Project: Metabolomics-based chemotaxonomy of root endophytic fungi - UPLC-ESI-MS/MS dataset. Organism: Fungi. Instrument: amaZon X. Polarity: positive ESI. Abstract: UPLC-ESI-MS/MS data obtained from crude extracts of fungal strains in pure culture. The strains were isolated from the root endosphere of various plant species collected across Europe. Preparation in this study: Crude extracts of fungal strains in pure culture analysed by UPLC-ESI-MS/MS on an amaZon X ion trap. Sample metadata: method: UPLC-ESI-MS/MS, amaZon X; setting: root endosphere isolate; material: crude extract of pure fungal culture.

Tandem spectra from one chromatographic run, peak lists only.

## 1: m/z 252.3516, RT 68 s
mass:116.0686 int:21 | mass:144.0174 int:5 | mass:160.0283 int:5 | mass:164.0489 int:22 | mass:175.9047 int:4 | mass:178.0412 int:59 | mass:180.0091 int:4 | mass:192.0692 int:100 |
mass:205.0531 int:5 | mass:206.0998 int:62 | mass:209.0448 int:6 | mass:210.8420 int:4 | mass:215.1990 int:4 | mass:224.1107 int:9 | mass:224.9991 int:7 | mass:232.0854 int:20 |
mass:233.0113 int:15 | mass:233.9687 int:8

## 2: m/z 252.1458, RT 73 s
mass:114.0319 int:6 | mass:116.0666 int:12 | mass:133.1736 int:2 | mass:149.0966 int:4 | mass:159.9669 int:5 | mass:164.0757 int:14 | mass:173.0531 int:3 | mass:178.0599 int:58 |
mass:192.0498 int:100 | mass:206.1081 int:65 | mass:208.9471 int:5 | mass:210.8340 int:3 | mass:211.7888 int:4 | mass:224.0699 int:8 | mass:226.7404 int:7 | mass:232.0783 int:29 |
mass:233.1330 int:14 | mass:233.9734 int:5

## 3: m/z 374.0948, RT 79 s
mass:241.9853 int:2 | mass:249.0159 int:3 | mass:274.0901 int:83 | mass:275.0847 int:15 | mass:312.0528 int:2 | mass:318.0426 int:100 | mass:319.0445 int:13 | mass:345.1627 int:3 |
mass:349.2637 int:2 | mass:353.0221 int:2 | mass:353.7362 int:2 | mass:354.0602 int:3 | mass:355.1906 int:10 | mass:356.0154 int:7 | mass:356.1921 int:4 | mass:356.9947 int:2 |
mass:357.2488 int:2 | mass:371.3434 int:2

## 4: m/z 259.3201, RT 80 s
mass:103.1270 int:19 | mass:143.9911 int:24 | mass:173.9642 int:100 | mass:201.2127 int:20 | mass:207.7719 int:16 | mass:213.1005 int:21 | mass:215.8655 int:21 | mass:217.9149 int:20 |
mass:220.9282 int:18 | mass:229.9302 int:40 | mass:230.2380 int:39 | mass:231.1011 int:18 | mass:235.8131 int:54 | mass:238.0255 int:17 | mass:239.0520 int:48 | mass:241.0844 int:17 |
mass:251.7719 int:15 | mass:257.7405 int:18

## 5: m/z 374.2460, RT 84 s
mass:159.9335 int:3 | mass:249.1146 int:3 | mass:274.0559 int:100 | mass:275.1257 int:16 | mass:288.0218 int:3 | mass:318.0575 int:93 | mass:319.0339 int:15 | mass:328.1333 int:5 |
mass:340.0553 int:2 | mass:346.0762 int:3 | mass:347.0973 int:2 | mass:352.1652 int:3 | mass:353.1308 int:2 | mass:354.9951 int:5 | mass:355.1931 int:8 | mass:356.0694 int:4 |
mass:356.2370 int:3 | mass:357.0259 int:5

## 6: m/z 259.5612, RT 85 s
mass:146.9593 int:21 | mass:174.0226 int:100 | mass:187.1334 int:22 | mass:199.9370 int:13 | mass:201.0530 int:13 | mass:210.1781 int:11 | mass:216.9736 int:33 | mass:217.9866 int:12 |
mass:228.1099 int:14 | mass:230.9490 int:37 | mass:231.8641 int:13 | mass:232.0917 int:10 | mass:235.8348 int:12 | mass:237.7634 int:13 | mass:239.9141 int:12 | mass:241.0652 int:47 |
mass:242.1632 int:13 | mass:256.7411 int:14

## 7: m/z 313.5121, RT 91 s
mass:117.1516 int:34 | mass:172.2033 int:26 | mass:220.8033 int:37 | mass:233.8871 int:34 | mass:248.7752 int:28 | mass:253.0664 int:59 | mass:254.0191 int:32 | mass:257.2038 int:36 |
mass:269.1008 int:29 | mass:284.1629 int:55 | mass:285.9396 int:70 | mass:286.1107 int:52 | mass:294.0501 int:46 | mass:294.8607 int:71 | mass:295.1395 int:28 | mass:295.9656 int:39 |
mass:297.0994 int:100 | mass:299.7089 int:35

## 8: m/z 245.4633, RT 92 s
mass:120.0766 int:47 | mass:120.1448 int:8 | mass:121.1138 int:14 | mass:125.1155 int:8 | mass:153.9594 int:21 | mass:165.9586 int:8 | mass:172.9999 int:25 | mass:199.0045 int:11 |
mass:200.1288 int:11 | mass:201.1183 int:36 | mass:202.9412 int:20 | mass:203.8901 int:34 | mass:217.0263 int:100 | mass:221.9270 int:36 | mass:222.1665 int:16 | mass:222.8062 int:9 |
mass:226.0133 int:30 | mass:226.9722 int:21

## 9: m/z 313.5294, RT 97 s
mass:109.0787 int:83 | mass:125.0992 int:36 | mass:167.0031 int:37 | mass:178.0532 int:32 | mass:181.9285 int:67 | mass:239.1746 int:58 | mass:257.2311 int:66 | mass:265.9032 int:31 |
mass:266.0786 int:52 | mass:267.2986 int:34 | mass:282.0129 int:33 | mass:285.2100 int:29 | mass:294.6802 int:47 | mass:295.1054 int:100 | mass:296.0225 int:83 | mass:297.1178 int:73 |
mass:297.9810 int:65 | mass:309.7093 int:34

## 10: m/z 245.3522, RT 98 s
mass:120.0989 int:100 | mass:131.0462 int:14 | mass:147.9282 int:13 | mass:161.0532 int:13 | mass:172.9476 int:15 | mass:186.9131 int:11 | mass:197.8657 int:12 | mass:201.1347 int:20 |
mass:202.8430 int:13 | mass:203.2120 int:10 | mass:203.8083 int:10 | mass:212.9282 int:15 | mass:215.0524 int:32 | mass:217.0136 int:52 | mass:222.0580 int:10 | mass:225.0973 int:9 |
mass:226.0923 int:32 | mass:229.0099 int:14

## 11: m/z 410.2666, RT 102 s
mass:162.0850 int:10 | mass:190.0452 int:51 | mass:283.1336 int:100 | mass:284.1093 int:7 | mass:289.0641 int:7 | mass:360.2107 int:8 | mass:363.0886 int:19 | mass:374.1983 int:7 |
mass:383.2512 int:16 | mass:386.0351 int:7 | mass:387.7168 int:7 | mass:390.2253 int:7 | mass:390.8223 int:7 | mass:391.1349 int:42 | mass:391.8083 int:8 | mass:392.1683 int:10 |
mass:393.0553 int:8 | mass:406.2745 int:7

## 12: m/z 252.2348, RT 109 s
mass:116.0489 int:17 | mass:135.1154 int:4 | mass:139.0755 int:7 | mass:142.0269 int:5 | mass:150.9951 int:4 | mass:160.0403 int:9 | mass:164.0374 int:17 | mass:175.1108 int:4 |
mass:178.0750 int:65 | mass:188.8982 int:4 | mass:192.0504 int:100 | mass:206.0972 int:66 | mass:224.0721 int:13 | mass:232.0720 int:22 | mass:232.9739 int:18 | mass:233.2143 int:9 |
mass:234.0123 int:6 | mass:234.9540 int:5

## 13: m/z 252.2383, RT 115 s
mass:116.0779 int:17 | mass:118.1207 int:3 | mass:160.0826 int:6 | mass:164.0428 int:18 | mass:176.1071 int:3 | mass:178.0495 int:50 | mass:188.0121 int:3 | mass:192.0602 int:100 |
mass:206.0705 int:56 | mass:207.9591 int:4 | mass:209.0656 int:6 | mass:216.0220 int:3 | mass:222.0991 int:3 | mass:224.0043 int:6 | mass:232.0667 int:25 | mass:233.0490 int:13 |
mass:234.0988 int:4 | mass:236.0330 int:3

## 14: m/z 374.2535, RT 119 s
mass:122.0844 int:2 | mass:203.1783 int:2 | mass:274.0604 int:100 | mass:275.1251 int:17 | mass:304.2416 int:2 | mass:316.8992 int:3 | mass:318.0504 int:86 | mass:319.0340 int:16 |
mass:326.9676 int:3 | mass:327.9626 int:3 | mass:346.2657 int:5 | mass:347.1602 int:2 | mass:352.7288 int:2 | mass:355.1149 int:8 | mass:355.2852 int:2 | mass:356.2003 int:5 |
mass:357.0750 int:7 | mass:359.9836 int:2

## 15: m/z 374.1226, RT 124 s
mass:221.8032 int:3 | mass:249.0566 int:3 | mass:274.0644 int:100 | mass:275.0806 int:10 | mass:318.0162 int:92 | mass:319.0201 int:12 | mass:319.1731 int:3 | mass:326.0820 int:2 |
mass:328.9251 int:2 | mass:346.0418 int:6 | mass:346.3520 int:2 | mass:347.1324 int:2 | mass:353.2681 int:2 | mass:354.1640 int:3 | mass:354.7361 int:2 | mass:355.1705 int:6 |
mass:356.1839 int:3 | mass:356.9601 int:4

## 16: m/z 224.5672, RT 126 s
mass:100.0660 int:23 | mass:107.1150 int:17 | mass:131.0530 int:32 | mass:149.0843 int:10 | mass:163.1466 int:13 | mass:165.0046 int:10 | mass:176.8656 int:11 | mass:181.0249 int:54 |
mass:181.1986 int:30 | mass:191.9278 int:11 | mass:200.8576 int:18 | mass:201.0252 int:21 | mass:203.8334 int:20 | mass:204.9062 int:17 | mass:205.1259 int:43 | mass:206.0315 int:100 |
mass:207.1149 int:13 | mass:223.0219 int:21

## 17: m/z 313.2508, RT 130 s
mass:109.1345 int:61 | mass:123.1039 int:89 | mass:137.1197 int:42 | mass:220.0844 int:49 | mass:225.9283 int:38 | mass:233.8961 int:76 | mass:237.0859 int:43 | mass:239.1936 int:61 |
mass:257.2320 int:100 | mass:263.2770 int:43 | mass:283.9958 int:39 | mass:284.9887 int:51 | mass:285.9281 int:55 | mass:293.2111 int:60 | mass:294.1418 int:41 | mass:296.2415 int:68 |
mass:297.1309 int:70 | mass:299.1544 int:65

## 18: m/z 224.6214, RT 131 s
mass:114.0455 int:53 | mass:148.0223 int:14 | mass:149.0532 int:28 | mass:163.1043 int:23 | mass:164.9883 int:75 | mass:166.0844 int:27 | mass:167.9911 int:21 | mass:179.0841 int:20 |
mass:180.9624 int:47 | mass:182.9932 int:20 | mass:183.9841 int:39 | mass:195.0532 int:22 | mass:201.9449 int:54 | mass:203.1782 int:36 | mass:204.9450 int:100 | mass:205.9726 int:62 |
mass:206.9338 int:23 | mass:221.8672 int:20

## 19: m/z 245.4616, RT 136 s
mass:112.0845 int:21 | mass:120.0833 int:100 | mass:145.1159 int:25 | mass:163.0220 int:21 | mass:173.0246 int:21 | mass:181.9592 int:19 | mass:190.8341 int:23 | mass:200.1187 int:35 |
mass:203.8971 int:29 | mass:216.0634 int:37 | mass:216.7739 int:34 | mass:217.0672 int:96 | mass:218.1782 int:19 | mass:223.1233 int:15 | mass:225.8924 int:48 | mass:227.0722 int:57 |
mass:227.9598 int:27 | mass:241.8344 int:15

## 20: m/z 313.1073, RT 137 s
mass:147.0529 int:48 | mass:168.1469 int:34 | mass:219.1133 int:94 | mass:220.9990 int:41 | mass:257.2195 int:100 | mass:263.2031 int:69 | mass:265.1190 int:32 | mass:276.9909 int:32 |
mass:284.8762 int:33 | mass:286.2731 int:49 | mass:292.8210 int:36 | mass:293.1124 int:59 | mass:294.1132 int:42 | mass:295.1028 int:38 | mass:295.7181 int:51 | mass:296.1602 int:51 |
mass:297.2192 int:62 | mass:308.7408 int:39

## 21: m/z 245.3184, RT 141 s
mass:105.0312 int:35 | mass:120.0006 int:38 | mass:163.8658 int:22 | mass:170.9906 int:18 | mass:172.0385 int:32 | mass:174.0843 int:25 | mass:186.8757 int:25 | mass:197.9560 int:31 |
mass:199.1656 int:35 | mass:201.1232 int:16 | mass:202.8968 int:17 | mass:203.9349 int:25 | mass:217.1604 int:100 | mass:222.1933 int:16 | mass:225.0324 int:21 | mass:225.8970 int:23 |
mass:226.9931 int:65 | mass:233.0538 int:18

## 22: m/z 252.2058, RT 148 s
mass:116.0478 int:21 | mass:151.0845 int:5 | mass:159.9881 int:8 | mass:164.0524 int:15 | mass:174.0868 int:4 | mass:178.0895 int:42 | mass:190.9836 int:5 | mass:192.0550 int:100 |
mass:206.0698 int:63 | mass:206.8367 int:5 | mass:210.7643 int:4 | mass:215.0327 int:8 | mass:223.9977 int:5 | mass:231.8321 int:5 | mass:232.0877 int:13 | mass:232.8376 int:6 |
mass:233.0954 int:6 | mass:233.9941 int:7

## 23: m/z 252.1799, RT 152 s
mass:110.1150 int:3 | mass:117.1364 int:4 | mass:160.0480 int:8 | mass:164.0322 int:19 | mass:165.9280 int:4 | mass:178.0715 int:56 | mass:192.0622 int:100 | mass:204.9621 int:3 |
mass:206.0891 int:79 | mass:211.8971 int:5 | mass:215.0867 int:8 | mass:223.9969 int:8 | mass:226.8642 int:7 | mass:227.8968 int:4 | mass:228.8968 int:5 | mass:232.0537 int:27 |
mass:233.0959 int:25 | mass:242.7721 int:5

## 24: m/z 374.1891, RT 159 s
mass:184.0842 int:3 | mass:206.9281 int:3 | mass:249.1311 int:2 | mass:274.0386 int:100 | mass:275.0768 int:13 | mass:318.0322 int:81 | mass:319.0206 int:11 | mass:345.0899 int:3 |
mass:346.0007 int:2 | mass:346.2289 int:2 | mass:347.1506 int:3 | mass:351.9511 int:2 | mass:352.3660 int:2 | mass:354.1739 int:6 | mass:354.9611 int:6 | mass:355.1714 int:3 |
mass:356.1602 int:2 | mass:356.9570 int:3

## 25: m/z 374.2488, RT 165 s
mass:206.0461 int:2 | mass:274.0619 int:97 | mass:275.0324 int:19 | mass:281.9476 int:2 | mass:313.9934 int:3 | mass:318.0457 int:100 | mass:319.0579 int:15 | mass:327.9279 int:2 |
mass:328.9318 int:2 | mass:330.2728 int:2 | mass:345.0149 int:2 | mass:346.1372 int:6 | mass:354.1321 int:4 | mass:355.0366 int:3 | mass:355.9703 int:3 | mass:357.0250 int:7 |
mass:365.6731 int:4 | mass:371.8642 int:3

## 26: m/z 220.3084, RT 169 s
mass:111.1157 int:4 | mass:117.0842 int:5 | mass:131.0525 int:7 | mass:133.0162 int:11 | mass:158.0844 int:14 | mass:161.0933 int:68 | mass:172.0528 int:13 | mass:173.0293 int:5 |
mass:174.9271 int:6 | mass:175.9279 int:10 | mass:176.9269 int:22 | mass:178.1289 int:5 | mass:178.8345 int:6 | mass:190.0384 int:9 | mass:199.8638 int:4 | mass:201.0317 int:6 |
mass:202.0584 int:100 | mass:203.1226 int:20

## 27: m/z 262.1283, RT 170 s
mass:136.0761 int:20 | mass:155.9340 int:17 | mass:157.9441 int:75 | mass:175.8684 int:61 | mass:176.0656 int:16 | mass:187.9906 int:20 | mass:189.8716 int:30 | mass:193.9172 int:25 |
mass:203.8415 int:62 | mass:215.8601 int:15 | mass:217.8926 int:53 | mass:221.8922 int:35 | mass:223.0677 int:18 | mass:233.0031 int:14 | mass:233.9853 int:100 | mass:235.0038 int:35 |
mass:243.0282 int:24 | mass:243.8972 int:28

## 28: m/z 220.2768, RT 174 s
mass:100.0497 int:8 | mass:119.1372 int:23 | mass:131.0842 int:17 | mass:145.1438 int:10 | mass:160.0532 int:14 | mass:161.1001 int:53 | mass:163.8966 int:12 | mass:173.0655 int:35 |
mass:176.8964 int:9 | mass:185.9967 int:9 | mass:195.8974 int:8 | mass:199.9907 int:7 | mass:202.1552 int:100 | mass:217.8343 int:6 | mass:218.1819 int:15

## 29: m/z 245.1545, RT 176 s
mass:117.1005 int:17 | mass:120.0811 int:100 | mass:154.0554 int:12 | mass:158.0985 int:28 | mass:186.9035 int:11 | mass:189.0920 int:10 | mass:198.0797 int:12 | mass:201.1466 int:10 |
mass:203.9404 int:30 | mass:215.1099 int:38 | mass:217.0739 int:72 | mass:221.8871 int:20 | mass:225.0882 int:27 | mass:225.9646 int:18 | mass:226.8255 int:10 | mass:227.1130 int:16 |
mass:227.8993 int:15 | mass:229.0685 int:33

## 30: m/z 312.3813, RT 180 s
mass:133.0455 int:3 | mass:145.0591 int:57 | mass:146.0571 int:3 | mass:147.1353 int:4 | mass:174.9897 int:3 | mass:176.0301 int:3 | mass:177.0420 int:100 | mass:178.0396 int:9 |
mass:188.0149 int:57 | mass:189.0293 int:7 | mass:249.0552 int:3 | mass:267.1261 int:5 | mass:281.9358 int:3 | mass:283.1142 int:3 | mass:283.8756 int:4 | mass:292.7571 int:3 |
mass:295.1048 int:5 | mass:300.9852 int:5

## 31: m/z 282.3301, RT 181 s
mass:135.0813 int:18 | mass:147.0869 int:12 | mass:157.0531 int:12 | mass:163.1573 int:17 | mass:188.8849 int:15 | mass:218.9825 int:66 | mass:225.9690 int:45 | mass:229.9907 int:12 |
mass:235.9251 int:11 | mass:237.0072 int:13 | mass:239.1688 int:11 | mass:240.9490 int:13 | mass:241.7963 int:14 | mass:247.1930 int:100 | mass:259.7763 int:18 | mass:260.2669 int:13 |
mass:263.1451 int:24 | mass:265.2141 int:44

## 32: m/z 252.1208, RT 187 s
mass:116.0767 int:20 | mass:118.0509 int:4 | mass:144.0069 int:7 | mass:164.0163 int:19 | mass:178.0622 int:63 | mass:186.9595 int:4 | mass:190.9827 int:6 | mass:192.1255 int:100 |
mass:193.9312 int:6 | mass:206.0632 int:75 | mass:207.0446 int:6 | mass:224.0196 int:5 | mass:232.0229 int:27 | mass:232.2221 int:9 | mass:232.9648 int:14 | mass:233.2255 int:8 |
mass:233.8555 int:7 | mass:234.9546 int:7

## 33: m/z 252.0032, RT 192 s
mass:116.0824 int:20 | mass:160.0164 int:8 | mass:164.0184 int:24 | mass:173.0807 int:17 | mass:178.1018 int:34 | mass:192.0732 int:100 | mass:193.0220 int:6 | mass:201.0380 int:8 |
mass:204.9694 int:10 | mass:206.0804 int:67 | mass:207.0095 int:7 | mass:208.9767 int:8 | mass:215.0269 int:53 | mass:224.0599 int:13 | mass:226.8933 int:7 | mass:232.1189 int:24 |
mass:233.0676 int:98 | mass:234.0243 int:15

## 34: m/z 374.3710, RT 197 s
mass:165.0842 int:2 | mass:189.1155 int:2 | mass:242.9597 int:2 | mass:274.0609 int:93 | mass:275.1092 int:16 | mass:284.0916 int:2 | mass:300.8796 int:2 | mass:318.0374 int:100 |
mass:319.0244 int:19 | mass:327.8785 int:2 | mass:329.0473 int:2 | mass:341.1207 int:3 | mass:346.1971 int:4 | mass:346.9184 int:3 | mass:350.7959 int:2 | mass:355.0903 int:5 |
mass:356.0686 int:2 | mass:358.1555 int:2

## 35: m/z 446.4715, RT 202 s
mass:207.1349 int:2 | mass:267.1274 int:3 | mass:384.3414 int:2 | mass:385.2690 int:3 | mass:391.8290 int:2 | mass:402.2496 int:3 | mass:407.4288 int:2 | mass:410.2823 int:3 |
mass:414.3761 int:2 | mass:416.9696 int:1 | mass:417.2848 int:2 | mass:426.2705 int:3 | mass:427.2931 int:17 | mass:428.2646 int:100 | mass:428.8513 int:2 | mass:429.2839 int:30 |
mass:430.2086 int:5 | mass:431.9354 int:2

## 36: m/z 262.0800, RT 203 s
mass:141.9784 int:22 | mass:157.9521 int:80 | mass:175.0798 int:16 | mass:175.9178 int:65 | mass:187.9547 int:18 | mass:189.9017 int:71 | mass:193.9867 int:18 | mass:199.1273 int:16 |
mass:203.9386 int:88 | mass:206.9261 int:11 | mass:217.9601 int:100 | mass:221.9927 int:29 | mass:229.9912 int:10 | mass:231.9276 int:27 | mass:233.9583 int:100 | mass:241.8562 int:14 |
mass:243.0071 int:28 | mass:243.8428 int:13

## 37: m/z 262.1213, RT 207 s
mass:129.9091 int:18 | mass:141.9630 int:15 | mass:157.9384 int:78 | mass:173.9465 int:15 | mass:175.9545 int:74 | mass:177.8720 int:13 | mass:187.9256 int:22 | mass:189.8944 int:46 |
mass:203.9138 int:69 | mass:215.8717 int:20 | mass:217.9337 int:91 | mass:221.9315 int:25 | mass:231.8981 int:17 | mass:232.9855 int:12 | mass:233.9466 int:100 | mass:234.9054 int:24 |
mass:236.9376 int:16 | mass:242.9269 int:13

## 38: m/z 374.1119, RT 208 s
mass:259.7206 int:2 | mass:274.0499 int:97 | mass:275.0396 int:14 | mass:300.0728 int:2 | mass:313.2564 int:2 | mass:318.0563 int:100 | mass:319.0541 int:16 | mass:326.0341 int:2 |
mass:344.0011 int:2 | mass:344.9874 int:2 | mass:346.0909 int:2 | mass:347.0861 int:4 | mass:349.8398 int:2 | mass:354.0907 int:4 | mass:355.2011 int:2 | mass:355.6830 int:2 |
mass:356.0950 int:8 | mass:356.9967 int:5

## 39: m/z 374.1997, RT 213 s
mass:244.0280 int:1 | mass:274.0726 int:100 | mass:275.0865 int:13 | mass:318.0541 int:82 | mass:319.0148 int:12 | mass:328.0461 int:1 | mass:329.0417 int:2 | mass:329.7893 int:1 |
mass:337.0746 int:1 | mass:346.1132 int:2 | mass:347.0528 int:3 | mass:349.8608 int:2 | mass:354.2653 int:2 | mass:355.1316 int:7 | mass:356.1427 int:4 | mass:356.9783 int:4 |
mass:358.0041 int:1 | mass:358.8186 int:1

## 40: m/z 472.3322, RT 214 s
mass:233.9534 int:65 | mass:281.9946 int:47 | mass:309.0192 int:24 | mass:310.1303 int:95 | mass:391.9308 int:29 | mass:409.0878 int:20 | mass:412.0067 int:21 | mass:414.9911 int:100 |
mass:417.0271 int:20 | mass:426.2213 int:17 | mass:442.8247 int:18 | mass:443.2308 int:25 | mass:444.1397 int:86 | mass:444.7358 int:19 | mass:445.2425 int:64 | mass:446.1673 int:35 |
mass:448.0041 int:19 | mass:453.0768 int:28

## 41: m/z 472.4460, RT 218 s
mass:233.9928 int:35 | mass:281.9758 int:34 | mass:284.0170 int:21 | mass:293.0761 int:24 | mass:310.0782 int:87 | mass:408.9615 int:22 | mass:414.9702 int:66 | mass:416.0638 int:25 |
mass:416.8913 int:24 | mass:417.9090 int:20 | mass:424.9571 int:24 | mass:425.8877 int:20 | mass:427.0672 int:29 | mass:444.1399 int:100 | mass:444.3272 int:35 | mass:445.2716 int:40 |
mass:448.9170 int:24 | mass:454.0319 int:24

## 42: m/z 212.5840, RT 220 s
mass:123.1151 int:42 | mass:138.0843 int:97 | mass:138.9904 int:100 | mass:175.0528 int:25 | mass:177.0845 int:49 | mass:192.9439 int:82 | mass:193.8656 int:36 | mass:194.1676 int:60

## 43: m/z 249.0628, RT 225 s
mass:122.1468 int:17 | mass:124.0530 int:17 | mass:131.0480 int:20 | mass:159.0139 int:60 | mass:161.1399 int:24 | mass:170.0403 int:26 | mass:172.9789 int:17 | mass:187.1007 int:100 |
mass:189.0748 int:60 | mass:189.9292 int:16 | mass:199.0424 int:20 | mass:205.9441 int:27 | mass:213.0724 int:21 | mass:219.8154 int:20 | mass:220.9631 int:37 | mass:229.9329 int:26 |
mass:230.1176 int:22 | mass:231.0614 int:55

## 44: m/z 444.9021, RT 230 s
mass:220.9512 int:1 | mass:283.9954 int:2 | mass:368.8560 int:1 | mass:370.8547 int:1 | mass:371.0634 int:1 | mass:381.1472 int:1 | mass:397.9223 int:1 | mass:398.2084 int:1 |
mass:398.9800 int:1 | mass:412.2400 int:2 | mass:414.2419 int:1 | mass:416.2557 int:3 | mass:425.3073 int:11 | mass:426.2768 int:100 | mass:427.2774 int:28 | mass:428.2906 int:70 |
mass:429.2603 int:7 | mass:429.9346 int:1

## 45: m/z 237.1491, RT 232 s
mass:102.0172 int:2 | mass:108.0143 int:6 | mass:118.0382 int:100 | mass:122.9284 int:1 | mass:149.9785 int:7 | mass:161.1158 int:2 | mass:177.0503 int:12 | mass:177.8802 int:4 |
mass:192.9939 int:1 | mass:195.0633 int:18 | mass:206.9876 int:1 | mass:212.1015 int:2 | mass:215.0041 int:1 | mass:216.7895 int:2 | mass:217.1332 int:3 | mass:219.0386 int:4 |
mass:228.0532 int:1

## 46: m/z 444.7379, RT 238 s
mass:237.0867 int:3 | mass:310.1219 int:4 | mass:312.1533 int:4 | mass:326.0742 int:5 | mass:368.8769 int:5 | mass:373.1609 int:4 | mass:399.8152 int:4 | mass:408.1196 int:4 |
mass:410.0597 int:4 | mass:416.2912 int:6 | mass:421.8939 int:4 | mass:425.2853 int:9 | mass:425.6625 int:4 | mass:426.2379 int:100 | mass:427.2483 int:32 | mass:428.2854 int:66 |
mass:429.3228 int:4 | mass:430.0726 int:4

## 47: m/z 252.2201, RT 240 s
mass:116.0677 int:12 | mass:138.9891 int:6 | mass:157.0248 int:6 | mass:163.0640 int:6 | mass:164.0915 int:19 | mass:173.1376 int:10 | mass:178.0387 int:49 | mass:192.0265 int:100 |
mass:205.1615 int:7 | mass:206.1052 int:50 | mass:209.0365 int:6 | mass:222.0695 int:6 | mass:224.0952 int:6 | mass:227.8718 int:6 | mass:232.1023 int:36 | mass:233.0617 int:24 |
mass:233.8361 int:5 | mass:234.1031 int:6

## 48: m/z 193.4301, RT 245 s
mass:132.0822 int:15 | mass:133.0525 int:24 | mass:144.9593 int:45 | mass:145.9579 int:15 | mass:147.0195 int:14 | mass:149.0309 int:20 | mass:149.1813 int:20 | mass:151.0216 int:10 |
mass:163.9950 int:80 | mass:173.1317 int:100 | mass:174.1467 int:98 | mass:175.1156 int:34 | mass:176.8852 int:26 | mass:181.8660 int:26

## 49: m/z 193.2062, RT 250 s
mass:145.8954 int:23 | mass:149.0336 int:15 | mass:149.8981 int:43 | mass:163.8343 int:58 | mass:173.0232 int:100 | mass:175.0536 int:22 | mass:175.8433 int:86 | mass:176.9893 int:19

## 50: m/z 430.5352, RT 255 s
mass:143.0344 int:15 | mass:192.9976 int:20 | mass:195.0733 int:25 | mass:197.1239 int:16 | mass:207.0524 int:17 | mass:219.0429 int:14 | mass:234.0970 int:50 | mass:235.1478 int:22 |
mass:267.1313 int:42 | mass:268.1028 int:18 | mass:394.2063 int:13 | mass:398.2581 int:75 | mass:399.3264 int:14 | mass:403.0632 int:14 | mass:411.9980 int:14 | mass:412.2948 int:100 |
mass:413.2994 int:48 | mass:414.3777 int:18

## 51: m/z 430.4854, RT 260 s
mass:195.2356 int:5 | mass:209.0675 int:6 | mass:234.1179 int:17 | mass:260.1292 int:5 | mass:267.0524 int:7 | mass:267.2662 int:6 | mass:310.0094 int:5 | mass:387.3388 int:6 |
mass:392.3625 int:6 | mass:394.1143 int:5 | mass:398.2614 int:18 | mass:399.2420 int:9 | mass:410.2703 int:94 | mass:411.2802 int:58 | mass:412.2979 int:100 | mass:413.3285 int:30 |
mass:414.3319 int:4 | mass:428.2703 int:47

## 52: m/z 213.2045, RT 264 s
mass:151.0225 int:45 | mass:155.9452 int:83 | mass:169.1156 int:24 | mass:183.0963 int:100 | mass:184.0523 int:28 | mass:185.1762 int:16 | mass:192.9949 int:28 | mass:194.9946 int:16 |
mass:203.8799 int:55

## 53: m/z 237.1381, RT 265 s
mass:108.0511 int:5 | mass:118.0550 int:100 | mass:147.0377 int:3 | mass:149.9762 int:10 | mass:159.0305 int:6 | mass:161.1182 int:2 | mass:175.1707 int:2 | mass:176.0124 int:2 |
mass:176.9852 int:6 | mass:177.9150 int:5 | mass:189.1302 int:4 | mass:190.2280 int:2 | mass:195.0099 int:21 | mass:213.8304 int:2 | mass:217.1321 int:13 | mass:217.9201 int:2 |
mass:218.9573 int:6 | mass:234.9643 int:2

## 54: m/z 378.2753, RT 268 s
mass:144.0204 int:2 | mass:171.9860 int:9 | mass:207.9557 int:5 | mass:216.8923 int:2 | mass:218.0201 int:7 | mass:234.9545 int:9 | mass:235.9841 int:4 | mass:248.0714 int:4 |
mass:278.0540 int:6 | mass:279.0114 int:4 | mass:290.0539 int:5 | mass:305.1490 int:2 | mass:333.1114 int:4 | mass:334.0907 int:100 | mass:335.0707 int:29 | mass:336.1004 int:3 |
mass:350.0862 int:14 | mass:351.0704 int:4

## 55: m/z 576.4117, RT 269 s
mass:183.1115 int:19 | mass:211.1004 int:50 | mass:211.9035 int:4 | mass:223.1674 int:11 | mass:251.0764 int:63 | mass:252.1155 int:5 | mass:326.1480 int:92 | mass:327.2140 int:9 |
mass:392.2137 int:7 | mass:414.3755 int:4 | mass:433.2569 int:15 | mass:439.2968 int:11 | mass:440.1803 int:4 | mass:461.2321 int:100 | mass:462.2004 int:23 | mass:463.3144 int:5 |
mass:558.2429 int:5 | mass:559.0983 int:4

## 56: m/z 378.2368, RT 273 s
mass:207.9226 int:7 | mass:231.1183 int:9 | mass:234.9473 int:8 | mass:251.1155 int:13 | mass:275.8540 int:8 | mass:277.0428 int:8 | mass:281.0164 int:8 | mass:320.0001 int:7 |
mass:322.0545 int:32 | mass:333.0435 int:14 | mass:334.0868 int:80 | mass:335.0695 int:20 | mass:350.0860 int:100 | mass:359.0433 int:24 | mass:359.1965 int:7 | mass:359.9497 int:9 |
mass:360.1946 int:9 | mass:361.1285 int:10

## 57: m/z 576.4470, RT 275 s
mass:183.1394 int:19 | mass:211.0979 int:33 | mass:223.1819 int:5 | mass:247.9599 int:6 | mass:251.0746 int:41 | mass:326.2010 int:64 | mass:327.1548 int:17 | mass:414.3031 int:18 |
mass:433.2702 int:8 | mass:439.2198 int:9 | mass:440.3074 int:7 | mass:461.2514 int:100 | mass:462.1397 int:10 | mass:501.2789 int:8 | mass:519.9150 int:5 | mass:558.2584 int:12 |
mass:561.1636 int:5 | mass:565.5531 int:5

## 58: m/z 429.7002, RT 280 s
mass:133.1069 int:14 | mass:155.0802 int:10 | mass:167.0740 int:17 | mass:169.1705 int:13 | mass:195.0882 int:17 | mass:209.1696 int:16 | mass:223.1089 int:11 | mass:267.1621 int:19 |
mass:340.2966 int:16 | mass:368.2489 int:20 | mass:384.2747 int:26 | mass:386.2829 int:14 | mass:396.2767 int:19 | mass:398.2697 int:62 | mass:410.2464 int:85 | mass:411.3240 int:27 |
mass:412.2553 int:100 | mass:413.3248 int:28

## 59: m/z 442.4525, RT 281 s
mass:152.1978 int:9 | mass:178.2039 int:10 | mass:179.0352 int:10 | mass:218.1469 int:14 | mass:290.1416 int:22 | mass:303.1976 int:75 | mass:304.2061 int:29 | mass:310.0798 int:9 |
mass:368.8611 int:17 | mass:371.1602 int:10 | mass:396.2581 int:36 | mass:412.7730 int:12 | mass:423.0192 int:10 | mass:423.2534 int:10 | mass:424.2232 int:100 | mass:425.1933 int:32 |
mass:426.2667 int:83 | mass:434.0780 int:12

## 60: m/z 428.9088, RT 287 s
mass:126.1103 int:6 | mass:131.1665 int:6 | mass:145.1093 int:8 | mass:157.0941 int:8 | mass:209.0618 int:7 | mass:225.0839 int:7 | mass:250.0788 int:13 | mass:265.2010 int:8 |
mass:283.1252 int:7 | mass:290.1912 int:20 | mass:358.2595 int:8 | mass:368.2746 int:15 | mass:396.2377 int:100 | mass:397.2331 int:44 | mass:408.7465 int:6 | mass:410.2763 int:49 |
mass:412.2439 int:13 | mass:416.8343 int:7
